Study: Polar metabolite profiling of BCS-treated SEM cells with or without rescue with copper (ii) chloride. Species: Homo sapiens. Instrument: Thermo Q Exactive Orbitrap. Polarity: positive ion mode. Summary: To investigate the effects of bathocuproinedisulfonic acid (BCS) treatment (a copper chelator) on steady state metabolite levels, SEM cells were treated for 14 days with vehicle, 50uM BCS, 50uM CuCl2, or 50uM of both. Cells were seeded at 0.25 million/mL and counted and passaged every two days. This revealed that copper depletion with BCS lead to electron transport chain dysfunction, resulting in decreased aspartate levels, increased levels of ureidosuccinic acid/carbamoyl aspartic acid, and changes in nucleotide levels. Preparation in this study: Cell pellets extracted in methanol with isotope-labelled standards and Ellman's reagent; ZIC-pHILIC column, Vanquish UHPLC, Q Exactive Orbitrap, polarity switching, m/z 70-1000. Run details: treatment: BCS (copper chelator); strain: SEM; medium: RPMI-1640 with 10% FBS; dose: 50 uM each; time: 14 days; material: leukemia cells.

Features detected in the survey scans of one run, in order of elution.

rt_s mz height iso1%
275 198.076 7.5e4 -
275 256.263 6.6e4 -
276 158.190 4.5e5 -
276 173.092 1.9e5 -
276 238.090 9.6e4 -
276 133.101 9.4e4 -
278 173.044 6.0e5 -
278 870.940 9.8e4 -
278 233.174 9.7e4 -
278 581.008 8.3e4 -
278 172.141 7.2e4 -
278 234.091 6.6e4 -
279 328.010 1.0e5 -
279 117.070 7.3e4 -
279 681.476 7.0e4 -
279 226.159 7.0e4 -
279 204.123 6.3e4 -
281 180.065 3.0e5 -
281 162.055 2.5e5 -
281 130.050 2.3e5 -
281 442.036 1.4e5 -
281 90.218 1.1e5 -
281 388.340 1.0e5 -
281 130.086 9.4e4 -
281 144.102 8.1e4 -
281 137.096 8.0e4 -
281 302.086 6.7e4 -
281 170.093 6.6e4 -
282 155.034 4.0e5 -
282 234.149 8.5e4 -
282 230.175 6.3e4 -
284 369.001 1.8e5 -
284 576.003 1.1e5 -
284 234.097 9.9e4 -
284 261.242 8.7e4 -
284 243.061 7.6e4 -
285 192.087 1.7e5 -
285 569.171 1.3e5 -
285 119.086 7.0e4 -
285 107.070 6.8e4 -
